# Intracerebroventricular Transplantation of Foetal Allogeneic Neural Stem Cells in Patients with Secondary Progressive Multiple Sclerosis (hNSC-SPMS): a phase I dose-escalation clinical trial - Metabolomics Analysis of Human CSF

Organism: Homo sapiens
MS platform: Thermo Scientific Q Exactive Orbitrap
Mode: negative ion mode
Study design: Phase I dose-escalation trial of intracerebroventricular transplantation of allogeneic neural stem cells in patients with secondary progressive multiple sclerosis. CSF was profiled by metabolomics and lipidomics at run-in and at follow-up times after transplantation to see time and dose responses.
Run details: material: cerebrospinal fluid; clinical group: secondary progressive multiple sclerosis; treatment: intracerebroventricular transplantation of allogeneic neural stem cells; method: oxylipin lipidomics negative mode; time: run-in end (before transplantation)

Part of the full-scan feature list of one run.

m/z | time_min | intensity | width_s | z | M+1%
425.0535 | 4.12 | 7.0e4 | 4 | 1 | 31
331.1891 | 4.12 | 6.6e4 | 2 | - | -
247.1701 | 4.12 | 5.8e4 | 2 | - | -
432.0327 | 4.12 | 5.0e4 | 5 | - | -
323.1474 | 4.12 | 2.2e4 | 3 | - | -
747.3759 | 4.12 | 8.8e4 | 4 | 1 | 53
307.1894 | 4.12 | 3.5e4 | 2 | - | -
433.0298 | 4.12 | 3.0e4 | 4 | - | -
329.0734 | 4.12 | 2.8e4 | 4 | - | -
459.2730 | 4.13 | 5.9e4 | 3 | - | -
525.0413 | 4.13 | 5.4e4 | 2 | 1 | 38
447.3115 | 4.13 | 2.8e4 | 2 | - | -
434.9907 | 4.13 | 2.1e4 | 2 | - | -
431.3177 | 4.14 | 7.3e4 | 3 | 1 | 27
477.3232 | 4.14 | 3.0e4 | 3 | - | -
499.3058 | 4.14 | 2.1e4 | 3 | - | -
412.3070 | 4.14 | 6.6e4 | 6 | 1 | 26
229.1805 | 4.14 | 4.0e4 | 4 | - | -
209.0122 | 4.14 | 3.6e4 | 2 | - | -
387.1340 | 4.14 | 2.8e4 | 2 | - | -
475.3065 | 4.15 | 2.0e5 | 2 | 1 | 33
497.2887 | 4.15 | 1.3e5 | 2 | 1 | 35
393.1510 | 4.15 | 6.2e4 | 2 | - | -
465.2772 | 4.15 | 3.8e4 | 2 | - | -
300.2181 | 4.15 | 3.6e4 | 3 | - | -
315.1346 | 4.15 | 3.1e4 | 2 | - | -
127.0385 | 4.15 | 2.6e4 | 6 | - | -
487.2594 | 4.15 | 2.2e4 | 2 | - | -
277.1445 | 4.16 | 7.5e4 | 2 | 1 | 22
311.0630 | 4.16 | 4.3e4 | 4 | - | -
323.1862 | 4.17 | 2.6e4 | 2 | - | -
387.2390 | 4.17 | 6.3e4 | 2 | - | -
479.2837 | 4.17 | 3.4e4 | 3 | - | -
444.9913 | 4.18 | 2.5e5 | 2 | 1 | 31
503.0308 | 4.18 | 2.3e5 | 2 | 1 | 35
513.0593 | 4.18 | 2.2e5 | 2 | 1 | 35
304.9644 | 4.18 | 1.4e5 | 2 | - | -
423.0095 | 4.18 | 1.3e5 | 2 | 1 | 26
232.9244 | 4.18 | 6.7e4 | 2 | - | -
495.0489 | 4.18 | 5.2e4 | 3 | 1 | 45
627.0370 | 4.18 | 4.8e4 | 2 | 1 | 47
557.0854 | 4.18 | 4.4e4 | 2 | 1 | 42
512.9784 | 4.18 | 4.2e4 | 2 | - | -
350.9698 | 4.18 | 3.9e4 | 2 | - | -
249.9781 | 4.18 | 3.2e4 | 20 | - | -
305.9634 | 4.18 | 2.6e4 | 2 | - | -
347.0114 | 4.18 | 2.4e4 | 2 | - | -
434.9626 | 4.19 | 2.6e4 | 2 | - | -
313.1815 | 4.19 | 2.4e4 | 2 | - | -
375.1460 | 4.20 | 6.3e4 | 2 | - | -
199.1696 | 4.20 | 4.2e4 | 2 | - | -
385.3075 | 4.20 | 2.4e4 | 2 | - | -
271.2280 | 4.21 | 1.6e5 | 9 | 1 | 17
507.2234 | 4.21 | 7.3e4 | 2 | 1 | 34
795.3756 | 4.21 | 2.9e4 | 3 | 1 | 55
339.2151 | 4.21 | 2.0e4 | 8 | - | -
300.0256 | 4.22 | 3.1e5 | 3 | - | -
301.0232 | 4.22 | 2.2e5 | 3 | - | -
302.0222 | 4.22 | 3.8e4 | 3 | - | -
292.9952 | 4.22 | 2.1e4 | 3 | - | -
425.0534 | 4.23 | 1.3e5 | 2 | 1 | 30
226.9866 | 4.23 | 5.1e4 | 2 | - | -
222.6834 | 4.23 | 5.0e4 | 4 | - | -
223.3787 | 4.23 | 3.6e4 | 5 | - | -
367.0138 | 4.23 | 2.4e4 | 2 | - | -
436.0824 | 4.23 | 2.1e4 | 5 | - | -
283.0860 | 4.23 | 6.8e4 | 3 | - | -
349.0553 | 4.23 | 5.1e4 | 3 | - | -
233.0280 | 4.23 | 4.1e4 | 2 | - | -
223.3758 | 4.24 | 7.2e4 | 4 | - | -
291.0161 | 4.24 | 5.1e4 | 2 | - | -
414.3230 | 4.24 | 3.0e4 | 5 | - | -
316.9482 | 4.24 | 2.2e4 | 20 | - | -
381.0538 | 4.24 | 2.2e4 | 2 | - | -
376.2258 | 4.24 | 2.0e4 | 4 | - | -
383.2416 | 4.24 | 2.0e5 | 2 | 1 | 21
333.1363 | 4.24 | 1.9e5 | 4 | 1 | 15
222.6790 | 4.24 | 6.2e4 | 3 | - | -
373.2131 | 4.24 | 3.1e4 | 2 | - | -
451.2295 | 4.24 | 3.0e4 | 2 | - | -
351.2309 | 4.24 | 2.1e4 | 2 | - | -
243.1965 | 4.25 | 4.7e4 | 3 | - | -
323.1065 | 4.25 | 4.6e4 | 2 | - | -
401.1228 | 4.25 | 2.3e4 | 2 | - | -
365.1405 | 4.26 | 8.4e4 | 6 | 1 | 23
559.3853 | 4.26 | 7.6e4 | 4 | 1 | 32
284.9743 | 4.26 | 4.4e4 | 4 | - | -
355.1116 | 4.26 | 2.0e4 | 6 | - | -
499.0723 | 4.27 | 1.4e5 | 4 | 1 | 37
463.0957 | 4.27 | 8.2e4 | 3 | 1 | 41
313.2385 | 4.27 | 6.5e4 | 4 | 1 | 22
553.1274 | 4.27 | 3.4e4 | 2 | - | -
389.2547 | 4.27 | 2.3e4 | 4 | - | -
127.0374 | 4.27 | 2.2e4 | 9 | - | -
445.0848 | 4.28 | 2.2e5 | 5 | 1 | 38
509.1004 | 4.28 | 1.1e5 | 2 | 1 | 36
375.0245 | 4.28 | 8.9e4 | 5 | 1 | 29
419.0509 | 4.29 | 3.1e5 | 2 | 1 | 29
527.0206 | 4.29 | 2.3e5 | 3 | 1 | 44
409.0220 | 4.29 | 5.2e4 | 3 | - | -
573.0264 | 4.29 | 5.0e4 | 2 | 1 | 43
377.0391 | 4.29 | 2.6e4 | 3 | - | -
595.0087 | 4.29 | 2.6e4 | 2 | - | -
562.9974 | 4.29 | 2.6e4 | 2 | - | -
411.0188 | 4.29 | 2.5e4 | 2 | - | -
391.2703 | 4.29 | 2.4e4 | 2 | - | -
441.0330 | 4.29 | 2.3e4 | 2 | - | -
297.2436 | 4.30 | 2.5e5 | 3 | 1 | 22
311.2230 | 4.30 | 2.0e5 | 2 | 1 | 16
436.9705 | 4.30 | 6.0e4 | 3 | 1 | 32
333.2048 | 4.30 | 3.7e4 | 2 | - | -
171.1382 | 4.30 | 3.5e4 | 3 | - | -
365.2312 | 4.30 | 2.0e4 | 3 | - | -
167.0192 | 4.30 | 1.8e5 | 4 | - | -
299.2230 | 4.30 | 4.5e4 | 3 | - | -
222.6837 | 4.30 | 3.9e4 | 2 | - | -
485.0200 | 4.30 | 3.0e4 | 2 | - | -
358.0139 | 4.30 | 2.5e4 | 5 | - | -
283.2282 | 4.30 | 2.3e4 | 9 | - | -
307.0471 | 4.31 | 4.5e4 | 2 | - | -
222.6789 | 4.31 | 4.1e4 | 4 | - | -
365.0348 | 4.31 | 3.1e4 | 2 | - | -
512.2996 | 4.32 | 3.3e4 | 2 | - | -
295.2282 | 4.32 | 2.8e4 | 5 | - | -
433.0121 | 4.32 | 2.4e4 | 4 | - | -
472.3392 | 4.32 | 1.9e4 | 3 | - | -
415.3178 | 4.34 | 9.3e4 | 3 | 1 | 32
313.6570 | 4.34 | 6.1e4 | 3 | - | -
312.4993 | 4.34 | 5.9e4 | 3 | - | -
243.0355 | 4.34 | 3.6e4 | 3 | - | -
525.0414 | 4.34 | 3.4e4 | 2 | - | -
558.0176 | 4.34 | 2.8e4 | 3 | - | -
519.1030 | 4.34 | 2.2e4 | 2 | - | -
317.0719 | 4.34 | 1.3e5 | 2 | - | -
269.0340 | 4.34 | 6.9e4 | 2 | - | -
627.1645 | 4.34 | 6.7e4 | 1 | 1 | 58
242.0378 | 4.34 | 5.1e4 | 3 | - | -
459.0071 | 4.34 | 4.5e4 | 2 | - | -
381.0535 | 4.34 | 4.4e4 | 2 | 1 | 39
425.0536 | 4.34 | 4.2e4 | 5 | - | -
403.1106 | 4.34 | 3.8e4 | 2 | - | -
388.0978 | 4.34 | 2.1e4 | 2 | - | -
363.0774 | 4.34 | 2.1e4 | 2 | - | -
416.0021 | 4.34 | 2.1e4 | 2 | - | -
292.9951 | 4.34 | 2.0e4 | 4 | - | -
586.3155 | 4.35 | 1.3e5 | 2 | 1 | 31
463.0593 | 4.35 | 1.0e5 | 2 | 1 | 34
517.0462 | 4.35 | 4.5e4 | 3 | 1 | 38
428.3011 | 4.35 | 3.2e4 | 3 | - | -
318.9803 | 4.35 | 2.7e4 | 2 | - | -
437.0249 | 4.35 | 2.7e4 | 2 | - | -
527.0751 | 4.35 | 2.6e4 | 2 | - | -
291.1606 | 4.35 | 2.6e4 | 7 | - | -
456.3447 | 4.35 | 2.0e4 | 2 | - | -
299.2590 | 4.35 | 4.7e4 | 3 | - | -
785.5059 | 4.35 | 2.7e4 | 3 | - | -
453.3221 | 4.35 | 2.7e4 | 3 | - | -
302.0225 | 4.35 | 2.0e4 | 4 | - | -
409.2727 | 4.36 | 1.1e5 | 2 | 1 | 25
300.0256 | 4.37 | 1.8e5 | 7 | - | -
521.0826 | 4.37 | 1.4e5 | 3 | 1 | 48
301.0232 | 4.37 | 1.2e5 | 7 | - | -
585.0989 | 4.37 | 6.6e4 | 2 | 1 | 48
575.0700 | 4.37 | 4.5e4 | 2 | 1 | 45
449.0615 | 4.37 | 2.9e4 | 3 | - | -
367.0141 | 4.37 | 1.9e4 | 3 | - | -
407.2571 | 4.37 | 1.3e5 | 2 | - | -
409.2538 | 4.38 | 3.5e4 | 1 | - | -
270.2075 | 4.39 | 7.8e4 | 2 | - | -
133.9847 | 4.40 | 2.5e5 | 2 | - | -
224.0314 | 4.40 | 1.9e5 | 6 | - | -
164.5873 | 4.40 | 1.3e5 | 2 | - | -
632.0361 | 4.40 | 1.2e5 | 3 | 1 | 38
233.0279 | 4.40 | 9.0e4 | 3 | - | -
343.1913 | 4.40 | 7.9e4 | 1 | - | -
378.2762 | 4.40 | 7.0e4 | 8 | - | -
145.0494 | 4.40 | 6.9e4 | 5 | - | -
487.0214 | 4.40 | 5.2e4 | 4 | - | -
478.1293 | 4.40 | 5.0e4 | 3 | - | -
166.2626 | 4.40 | 3.0e5 | 2 | - | -
165.8156 | 4.40 | 2.2e5 | 2 | - | -
153.0019 | 4.40 | 2.2e5 | 2 | - | -
168.0189 | 4.40 | 1.8e5 | 3 | - | -
427.0677 | 4.40 | 1.7e5 | 3 | - | -
166.8111 | 4.40 | 1.3e5 | 2 | - | -
179.0191 | 4.40 | 1.2e5 | 2 | - | -
376.0419 | 4.40 | 1.2e5 | 8 | - | -
136.9720 | 4.40 | 9.8e4 | 2 | - | -
477.1287 | 4.40 | 9.6e4 | 3 | - | -
409.0215 | 4.40 | 9.1e4 | 1 | - | -
173.1170 | 4.40 | 8.7e4 | 2 | - | -
195.0144 | 4.40 | 7.8e4 | 3 | - | -
212.0452 | 4.40 | 7.8e4 | 3 | - | -
151.9873 | 4.40 | 7.6e4 | 3 | - | -
233.0155 | 4.40 | 6.8e4 | 3 | - | -
743.1382 | 4.40 | 6.6e4 | 3 | - | -
532.0197 | 4.40 | 6.4e4 | 4 | - | -
421.3075 | 4.40 | 5.4e4 | 3 | - | -
146.9601 | 4.40 | 4.5e4 | 4 | - | -
439.1528 | 4.40 | 3.8e4 | 4 | - | -
